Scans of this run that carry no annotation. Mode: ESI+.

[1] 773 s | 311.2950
311.298 , 74
269.311 , 10
265.273 , 84
237.194 , 13
223.224 , 22
198.167 , 10
195.091 , 29
191.172 , 63
179.084 , 12
177.125 , 34
167.166 , 19
165.199 , 19
163.103 , 65
157.132 , 10
153.119 , 20
151.194 , 14
141.150 , 9
138.925 , 19
137.080 , 15
135.177 , 86
125.151 , 31
123.156 , 43
121.100 , 100
117.094 , 9
115.112 , 11
107.100 , 34
95.099 , 84
93.078 , 32

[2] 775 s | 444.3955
435.336 , 7
427.515 , 14
426.486 , 100
425.481 , 16
412.399 , 16
408.322 , 9
402.315 , 15
386.376 , 27
385.370 , 9
384.003 , 15
369.340 , 8
361.340 , 17
360.195 , 8
359.372 , 10
339.372 , 10
332.305 , 10
324.308 , 17
315.281 , 9
314.171 , 8
313.153 , 9
308.148 , 8
303.365 , 8
293.344 , 9
284.344 , 11
279.219 , 8
278.177 , 24
205.173 , 11
165.888 , 8

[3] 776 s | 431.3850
415.122 , 6
414.203 , 6
413.276 , 21
411.354 , 100
399.435 , 5
398.276 , 13
395.464 , 9
375.248 , 16
373.145 , 9
361.347 , 6
343.145 , 7
321.280 , 6
317.164 , 5
312.183 , 5
311.216 , 8
305.043 , 9
300.216 , 7
299.028 , 7
296.267 , 14
277.055 , 6
265.213 , 11
264.217 , 21
191.041 , 6
166.061 , 8
165.044 , 25
159.023 , 17
131.061 , 5
119.078 , 5

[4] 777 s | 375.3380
313.302 , 100
312.300 , 23
311.275 , 12
212.942 , 9
133.981 , 10

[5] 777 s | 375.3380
313.278 , 100
312.298 , 20
311.291 , 16

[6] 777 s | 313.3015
313.364 , 1
313.301 , 78
313.273 , 13
313.233 , 1
313.184 , 1
312.366 , 3
312.300 , 100
312.270 , 45
312.232 , 1
312.215 , 1
312.181 , 1

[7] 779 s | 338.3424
338.342 , 100
256.264 , 27

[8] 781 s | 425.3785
407.300 , 100
383.212 , 7
369.304 , 8
339.278 , 6
329.220 , 7
315.204 , 7
302.076 , 15
301.205 , 10
285.212 , 17
283.147 , 10
269.237 , 7
259.194 , 8
257.146 , 14
231.168 , 16
229.113 , 12
217.118 , 17
215.136 , 11
203.123 , 8
201.030 , 9
195.149 , 9
191.091 , 13
189.058 , 7
187.131 , 7
177.118 , 12
163.078 , 8
159.066 , 6
123.072 , 7
109.046 , 10

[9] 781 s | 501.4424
484.429 , 23
483.313 , 62
479.275 , 6
445.167 , 43
443.777 , 6
443.133 , 20
441.385 , 17
439.276 , 7
431.347 , 11
419.289 , 6
413.456 , 17
409.334 , 6
408.396 , 10
407.184 , 17
395.395 , 8
381.384 , 24
380.438 , 24
379.379 , 7
338.258 , 14
335.124 , 31
334.145 , 100
332.221 , 15
312.317 , 10
244.236 , 7
241.248 , 9
230.976 , 8
181.160 , 6
131.036 , 7

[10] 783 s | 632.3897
614.701 , 6
613.670 , 5
573.419 , 3
572.414 , 14
571.446 , 3
545.338 , 4
537.333 , 10
527.450 , 6
509.282 , 6
407.204 , 3
405.225 , 39
329.199 , 35
327.227 , 3
309.304 , 11
307.305 , 9
301.148 , 15
287.199 , 3
251.125 , 20
235.113 , 55
225.081 , 43
223.146 , 3
209.071 , 12
207.157 , 10
199.091 , 8
197.033 , 9
147.041 , 7
131.024 , 100
129.009 , 3

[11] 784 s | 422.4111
405.364 , 100
404.415 , 63
403.320 , 17
394.308 , 20
387.336 , 41
386.432 , 14
380.320 , 28
378.208 , 17
367.118 , 20
362.931 , 15
361.991 , 20
358.187 , 18
330.369 , 38
312.299 , 26
292.126 , 20
287.094 , 14
284.165 , 22
272.207 , 32
259.205 , 13
255.175 , 16
244.178 , 13
240.269 , 13
239.244 , 14
223.194 , 13
200.189 , 16
161.206 , 23
158.094 , 21
135.929 , 13

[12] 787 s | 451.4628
440.927 , 7
434.452 , 21
433.288 , 100
415.438 , 27
394.400 , 8
393.458 , 32
381.391 , 17
369.339 , 22
367.348 , 14
365.430 , 8
359.128 , 6
339.350 , 7
330.402 , 6
329.161 , 13
326.246 , 13
325.126 , 7
291.010 , 14
285.297 , 24
283.326 , 15
282.273 , 18
255.243 , 7
243.254 , 8
218.154 , 8
155.132 , 11
143.048 , 7
137.080 , 6
131.029 , 14
112.095 , 12

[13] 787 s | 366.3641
366.365 , 100
283.283 , 18
282.280 , 6
266.257 , 4
248.246 , 5
101.116 , 9
100.112 , 24

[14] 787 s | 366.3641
323.334 , 5
309.322 , 15
295.290 , 15
294.285 , 4
284.275 , 5
283.284 , 100
282.314 , 34
281.310 , 13
280.299 , 4
267.239 , 12
266.276 , 26
265.308 , 8
253.262 , 11
252.228 , 6
248.267 , 33
247.258 , 12
239.228 , 8
238.235 , 5
225.226 , 10
224.223 , 7
212.256 , 7
211.181 , 11
210.205 , 10
197.191 , 10
196.186 , 11
183.173 , 7
182.172 , 8
168.167 , 5

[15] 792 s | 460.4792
368.444 , 100
212.237 , 82

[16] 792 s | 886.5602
886.567 , 39
869.627 , 16
868.687 , 100
847.887 , 11
828.515 , 36
804.724 , 12
794.430 , 10
791.472 , 10
788.699 , 16
781.054 , 15
779.916 , 15
772.364 , 38
751.381 , 11
750.465 , 35
741.628 , 14
701.679 , 14
675.359 , 18
657.113 , 17
643.469 , 32
626.632 , 23
604.352 , 11
603.490 , 13
597.175 , 12
586.276 , 15
549.432 , 16
404.235 , 14
255.223 , 13
227.277 , 20

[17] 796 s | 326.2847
326.379 , 79
326.285 , 100
326.191 , 8
326.108 , 1
325.328 , 1
325.273 , 23
325.178 , 1

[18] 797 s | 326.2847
309.237 , 53
308.097 , 100
292.001 , 8
291.199 , 15
290.163 , 21
284.280 , 13
282.270 , 8
280.200 , 8
270.202 , 11
267.873 , 11
267.129 , 20
266.163 , 13
263.217 , 10
252.287 , 20
251.224 , 19
249.213 , 12
239.273 , 14
238.157 , 9
229.167 , 12
222.155 , 8
202.059 , 25
188.079 , 11
177.161 , 12
173.966 , 11
169.896 , 9
123.075 , 12
121.075 , 14
83.105 , 13

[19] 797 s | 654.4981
654.498 , 2
186.078 , 15
185.077 , 28
184.074 , 100
184.043 , 1

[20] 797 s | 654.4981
637.312 , 1
636.464 , 8
596.195 , 2
567.571 , 1
530.399 , 1
513.427 , 8
186.028 , 21
185.029 , 31
183.991 , 100

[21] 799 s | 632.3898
614.435 , 5
613.693 , 10
545.338 , 3
537.367 , 9
527.388 , 2
509.324 , 6
459.156 , 3
433.284 , 5
405.219 , 33
353.418 , 10
352.333 , 5
351.408 , 4
335.363 , 2
329.165 , 31
327.272 , 3
307.376 , 6
301.077 , 8
287.192 , 3
251.094 , 57
235.082 , 34
225.064 , 25
223.077 , 6
209.055 , 17
207.039 , 11
199.064 , 5
197.043 , 9
147.103 , 4
131.007 , 100

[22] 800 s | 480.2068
463.369 , 6
462.437 , 17
461.280 , 8
445.530 , 4
438.194 , 3
435.381 , 4
421.156 , 4
408.138 , 5
407.411 , 57
397.422 , 4
395.341 , 9
393.352 , 5
354.160 , 4
313.200 , 100
295.143 , 69
279.247 , 16
277.198 , 6
267.241 , 8
261.226 , 7
244.921 , 4
243.207 , 5
199.978 , 5
195.181 , 4
179.191 , 5
175.133 , 4
167.958 , 11
149.113 , 3
131.119 , 4

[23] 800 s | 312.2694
312.363 , 4
312.327 , 29
312.296 , 6
312.270 , 100
312.178 , 4
312.084 , 1
311.295 , 11
311.257 , 5

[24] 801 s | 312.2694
303.680 , 9
303.022 , 7
300.127 , 5
295.267 , 100
284.295 , 27
283.149 , 11
280.279 , 22
270.329 , 33
268.298 , 14
267.249 , 11
256.213 , 24
248.134 , 20
239.145 , 7
238.114 , 6
228.201 , 14
218.850 , 4
199.139 , 5
191.229 , 7
188.191 , 6
185.151 , 4
182.218 , 12
149.119 , 7
130.939 , 7
128.166 , 5
127.120 , 4
124.096 , 4
93.129 , 10
67.087 , 5

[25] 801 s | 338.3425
338.342 , 100
256.264 , 3

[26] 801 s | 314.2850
314.331 , 4
314.285 , 100
314.192 , 12
314.099 , 1
314.015 , 1
313.364 , 1
313.329 , 6
313.273 , 18

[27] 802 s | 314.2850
297.271 , 100
296.226 , 88
286.194 , 69
279.315 , 6
272.223 , 23
270.171 , 17
269.028 , 24
268.048 , 12
257.112 , 7
241.281 , 14
240.238 , 21
230.293 , 4
216.073 , 9
214.086 , 11
205.094 , 9
187.145 , 24
181.034 , 4
179.957 , 6
174.150 , 21
173.049 , 12
170.031 , 5
169.083 , 8
152.129 , 18
142.077 , 12
125.139 , 15
100.035 , 19
98.125 , 13
97.133 , 8

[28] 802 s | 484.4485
475.773 , 3
469.277 , 1
467.319 , 6
466.144 , 6
452.402 , 2
449.310 , 1
448.144 , 2
442.528 , 1
426.240 , 2
425.442 , 2
390.935 , 1
385.171 , 3
378.336 , 1
362.309 , 1
338.313 , 11
319.257 , 3
318.263 , 6
316.157 , 3
310.358 , 46
283.284 , 2
246.001 , 1
233.083 , 1
211.164 , 1
175.129 , 85
129.974 , 100

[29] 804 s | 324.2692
313.042 , 3
307.259 , 82
306.312 , 100
296.308 , 7
289.067 , 15
288.249 , 3
285.954 , 8
271.258 , 3
265.251 , 15
263.251 , 5
254.265 , 15
247.197 , 6
242.223 , 20
241.293 , 5
240.269 , 6
238.144 , 23
231.165 , 6
230.159 , 4
225.131 , 5
222.110 , 3
214.221 , 13
213.098 , 7
209.236 , 3
200.203 , 30
174.042 , 4
171.141 , 8
147.106 , 4
85.983 , 9

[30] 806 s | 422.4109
413.811 , 12
409.186 , 11
407.193 , 11
405.456 , 93
404.423 , 100
394.388 , 11
393.316 , 12
387.465 , 11
381.196 , 18
380.255 , 20
377.652 , 13
369.942 , 14
366.328 , 10
363.107 , 10
343.245 , 13
339.338 , 18
337.306 , 14
335.356 , 15
326.335 , 14
312.389 , 18
306.089 , 10
286.228 , 16
284.331 , 17
237.118 , 18
217.252 , 10
138.142 , 11
129.174 , 10
109.076 , 13

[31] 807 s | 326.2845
326.379 , 67
326.285 , 100
326.192 , 7
326.106 , 1
325.321 , 1
325.273 , 19
325.179 , 1

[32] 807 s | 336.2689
336.355 , 2
336.320 , 4
336.270 , 100
336.177 , 3
336.081 , 1
335.343 , 10
335.258 , 15

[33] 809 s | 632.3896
614.500 , 16
613.547 , 17
537.382 , 3
509.279 , 26
459.325 , 2
433.284 , 3
405.190 , 20
329.134 , 16
327.085 , 5
325.316 , 3
313.263 , 3
311.098 , 8
308.301 , 4
301.144 , 14
287.143 , 4
251.078 , 25
235.068 , 100
225.058 , 11
223.060 , 3
209.060 , 10
207.085 , 7
199.057 , 3
197.010 , 15
192.980 , 5
184.054 , 8
130.987 , 60
129.044 , 3
117.075 , 3

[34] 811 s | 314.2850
314.339 , 2
314.313 , 1
314.285 , 100
314.192 , 9
314.161 , 1
314.102 , 1
314.015 , 1
313.365 , 1
313.328 , 1
313.273 , 16

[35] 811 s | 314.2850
297.310 , 68
296.231 , 100
279.055 , 8
273.043 , 3
272.149 , 23
271.155 , 3
268.241 , 5
258.319 , 29
254.187 , 7
240.152 , 5
238.025 , 5
222.260 , 14
217.951 , 4
216.124 , 5
215.183 , 3
214.236 , 4
212.994 , 9
206.061 , 3
205.182 , 8
160.085 , 3
158.018 , 5
156.120 , 8
152.919 , 5
149.152 , 4
138.044 , 2
127.158 , 12
114.083 , 4
100.099 , 7

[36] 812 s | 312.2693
296.362 , 9
294.322 , 87
284.287 , 100
280.334 , 8
277.268 , 23
270.212 , 25
269.209 , 6
268.190 , 12
266.188 , 8
262.272 , 13
260.086 , 18
256.139 , 14
250.255 , 11
248.983 , 9
238.260 , 7
229.184 , 9
227.256 , 10
225.252 , 10
216.262 , 8
214.060 , 8
195.137 , 17
188.978 , 23
158.033 , 8
149.035 , 10
135.122 , 7
133.925 , 7
102.066 , 8
66.084 , 10

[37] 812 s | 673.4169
664.388 , 3
656.305 , 2
655.435 , 16
653.521 , 2
644.276 , 2
637.492 , 3
635.514 , 2
630.571 , 3
615.497 , 8
613.570 , 2
611.927 , 2
599.679 , 2
559.298 , 2
558.040 , 3
552.709 , 1
517.492 , 6
495.443 , 100
480.498 , 3
462.428 , 1
387.331 , 5
386.251 , 4
367.321 , 4
365.382 , 5
353.195 , 2
320.377 , 2
308.281 , 1
190.090 , 1
184.034 , 5

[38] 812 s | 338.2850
338.285 , 100
256.264 , 8

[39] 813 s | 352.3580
352.358 , 100
270.280 , 19

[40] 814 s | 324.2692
324.324 , 28
324.270 , 100
324.241 , 2
324.177 , 4
324.098 , 1
323.306 , 1
323.257 , 9

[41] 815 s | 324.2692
307.126 , 71
306.238 , 100
296.341 , 10
289.342 , 16
283.344 , 17
282.215 , 22
278.241 , 27
268.882 , 9
268.063 , 19
267.267 , 10
266.035 , 25
263.214 , 5
254.137 , 4
252.099 , 2
251.167 , 3
250.194 , 3
247.096 , 3
240.283 , 5
232.999 , 8
228.194 , 2
225.136 , 5
221.195 , 12
219.876 , 6
211.110 , 18
184.227 , 6
145.182 , 9
141.946 , 2
120.041 , 5

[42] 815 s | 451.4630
397.009 , 93
384.068 , 87
352.781 , 80
345.257 , 86
331.968 , 100
277.252 , 81
276.193 , 82
265.812 , 87
260.168 , 75
229.202 , 82
211.978 , 76
196.955 , 85
191.870 , 77
162.063 , 82
146.107 , 85

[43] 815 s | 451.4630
434.353 , 14
433.415 , 100
419.664 , 7
417.366 , 10
416.400 , 14
397.260 , 10
395.315 , 10
393.320 , 13
391.185 , 15
381.309 , 12
378.433 , 7
364.286 , 8
339.208 , 11
335.252 , 8
327.252 , 17
325.251 , 11
319.231 , 8
317.065 , 7
310.376 , 10
307.328 , 12
295.181 , 8
284.203 , 15
283.212 , 13
259.097 , 10
257.191 , 18
185.059 , 7
143.120 , 9
123.092 , 8

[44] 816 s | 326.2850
326.379 , 60
326.344 , 1
326.285 , 100
326.192 , 5
326.099 , 1
325.329 , 3
325.273 , 17
325.180 , 1

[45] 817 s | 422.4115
405.372 , 55
404.395 , 100
394.439 , 16
387.184 , 15
381.882 , 11
381.060 , 10
377.414 , 14
372.123 , 12
370.286 , 8
369.375 , 10
364.961 , 26
363.968 , 18
362.165 , 12
352.237 , 9
349.319 , 16
340.240 , 14
326.250 , 8
323.388 , 14
322.368 , 11
289.081 , 8
286.974 , 10
264.315 , 10
261.122 , 9
255.009 , 14
244.109 , 12
170.039 , 10
158.117 , 11
153.086 , 9

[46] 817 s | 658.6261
641.091 , 6
335.348 , 100
306.301 , 7

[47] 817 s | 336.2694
336.349 , 5
336.270 , 100
336.176 , 4
336.082 , 1
335.343 , 20
335.257 , 13

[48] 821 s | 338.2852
338.285 , 100
256.264 , 5

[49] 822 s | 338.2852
321.330 , 100
320.384 , 28
310.235 , 3
295.970 , 3
292.756 , 4
282.250 , 4
278.143 , 5
267.058 , 6
263.791 , 3
254.232 , 7
249.129 , 4
245.122 , 5
238.148 , 4
232.021 , 5
219.197 , 5
212.153 , 20
211.061 , 8
195.242 , 5
191.165 , 5
184.010 , 5
173.118 , 4
172.179 , 4
161.113 , 4
158.106 , 4
137.079 , 7
135.081 , 3
123.979 , 5
100.128 , 6

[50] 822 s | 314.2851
314.333 , 15
314.285 , 17
314.192 , 2
313.376 , 1
313.363 , 1
313.330 , 100
313.273 , 3

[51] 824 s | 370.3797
361.249 , 45
313.319 , 46
180.778 , 52
158.963 , 100
139.037 , 42
137.157 , 39

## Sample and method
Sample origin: Homo sapiens
Acquired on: LTQ Orbitrap Velos
Material: cells
Strain: HEK293T-ACE2
Treatment: SARS-CoV-2 infection (USA-WA1/2020)
Data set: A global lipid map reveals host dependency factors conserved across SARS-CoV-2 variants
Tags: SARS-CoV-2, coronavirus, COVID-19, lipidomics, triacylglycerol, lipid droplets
